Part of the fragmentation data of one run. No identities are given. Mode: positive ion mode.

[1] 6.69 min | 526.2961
79.9173:32 95.0806:75 98.9786:138 104.1039:90 106.0454:31 109.0969:52 119.0870:41 124.9947:85 137.1293:61 143.0802:31 155.0057:185 156.0101:44 169.0084:33 173.0161:87 184.0676:999 184.1110:39 185.0692:103 186.0059:31 196.2380:35 260.0399:72 267.2597:108 295.1791:32 319.1928:31 330.9978:32 339.2782:71 341.2925:894 341.3460:31 342.2969:211 354.2866:118 355.2903:61 358.6570:31 385.2650:44 387.2786:31 421.2574:60 465.2126:53 524.3530:70

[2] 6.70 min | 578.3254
60.9105:60 112.1134:77 118.0827:58 121.0947:66 124.0684:59 124.9953:77 125.0564:147 135.1126:62 143.0620:150 164.0036:85 173.0121:72 184.0672:999 185.0688:143 188.9230:75 189.0679:71 217.0994:464 225.9245:72 240.0247:61 247.2359:76 265.2442:128 266.2743:102 271.9694:111 308.2830:93 309.2359:72 339.2729:120 341.2927:79 364.2449:100 390.2608:91 393.2878:128 394.2829:85 417.2867:122 437.3119:630 438.3135:359 439.3212:82 478.3066:89 537.2454:72

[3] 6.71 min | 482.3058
155.0036:40 173.0135:27 267.2565:22 310.2974:165 311.3007:34 341.2916:999 342.2940:224 343.2963:28

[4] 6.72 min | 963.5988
216.0543:53 310.2963:48 341.2907:842 342.2934:146 421.2533:80 464.2935:260 465.2956:51 482.3037:999 483.3064:219 484.3093:34

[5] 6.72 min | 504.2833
118.9139:24 120.9604:63 124.9925:20 136.9245:48 145.9909:42 164.0044:23 172.9450:40 176.9862:49 192.9478:60 194.9943:143 210.9583:42 216.8884:24 234.8988:23 252.9075:24 290.9171:45 308.9319:40 333.9668:24 341.2900:384 342.2932:113 343.2900:21 346.9432:32 363.2735:24 364.9583:38 381.2822:55 382.2897:30 421.1850:24 443.2342:180 444.2377:24 459.1986:53 461.2441:999 462.2473:361 463.2521:38 477.2064:106 478.2086:52 495.2200:50 504.2821:69

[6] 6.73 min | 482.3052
98.9788:25 155.0028:51 173.0127:28 216.0522:22 310.2954:197 311.2980:44 341.2900:999 342.2918:257 343.2942:30

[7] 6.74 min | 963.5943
216.0522:43 310.2942:55 341.2888:893 342.2916:153 421.2493:83 464.2910:251 465.2937:61 482.3014:999 483.3035:262 484.3056:33

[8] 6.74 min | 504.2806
120.9597:75 136.9231:58 145.9893:49 154.9350:31 163.9982:44 176.9836:50 192.9486:25 194.9931:193 210.9599:23 228.9651:22 272.9129:30 290.9202:41 308.9275:54 341.2874:376 342.2913:116 343.2887:43 364.9528:42 381.2795:34 443.2311:180 444.2321:30 459.1922:41 460.1998:30 461.2403:999 462.2446:261 462.3412:27 463.2489:26 477.2037:142 478.2050:66 495.2148:37 496.2196:26 504.2797:95

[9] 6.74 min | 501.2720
109.0934:28 120.9595:82 136.9237:114 145.9927:29 154.9318:53 164.0002:30 176.9831:41 179.9634:31 184.0623:69 192.9466:94 194.9939:135 210.9543:36 228.9668:38 247.1902:32 252.9065:59 270.9182:29 290.9182:254 308.9282:116 310.2979:28 326.9358:39 333.9544:36 341.2878:497 342.2922:84 346.9420:32 361.2554:32 364.9526:69 381.2798:43 443.2302:241 444.2306:34 459.1968:78 460.2006:48 461.2402:999 462.2435:100 477.2029:349 478.2094:125 495.2139:104

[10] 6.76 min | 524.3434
104.1010:223 105.1044:20 124.9926:80 166.0554:21 184.0640:999 185.0673:73 258.0963:32 341.2870:100 506.3342:68 507.3354:23 524.3439:255

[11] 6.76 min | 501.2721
118.9125:41 120.9588:68 136.9244:175 145.9893:37 154.9337:38 176.9839:50 186.0374:40 192.9463:167 194.9915:143 210.9571:96 234.8948:58 247.1943:68 252.9034:40 272.9034:41 285.2660:39 290.9202:105 308.9279:202 341.2871:581 342.2910:66 346.9401:56 359.1825:68 361.2555:70 364.9488:80 364.9931:43 382.9680:38 439.1874:43 443.2307:119 459.1934:162 461.1617:40 461.2388:999 461.3072:57 462.2412:80 477.2039:223 478.2095:40 495.2122:69 499.2186:39

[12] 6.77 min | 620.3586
124.9948:38 184.0638:999 185.0668:52 186.9529:28 229.9098:31 245.9246:31 248.9647:36 269.9231:34 274.9190:28 287.9327:33 289.9283:65 291.9231:31 309.9346:41 311.9305:30 329.9445:45 331.9361:105 333.9305:28 351.9415:92 352.9273:27 353.9389:41 354.9268:39 391.9545:40 393.9485:155 413.9556:76 415.9499:109 455.9637:164 457.9587:62 475.9697:148 477.9637:325 478.9637:43 539.9774:670 540.9796:120 557.9881:209 558.9905:34 601.9897:39 620.3572:51

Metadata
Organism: Homo sapiens
Acquired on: maXis
Preparation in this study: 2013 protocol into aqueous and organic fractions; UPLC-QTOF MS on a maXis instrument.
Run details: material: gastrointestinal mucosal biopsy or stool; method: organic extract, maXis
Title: Human dataset
MassIVE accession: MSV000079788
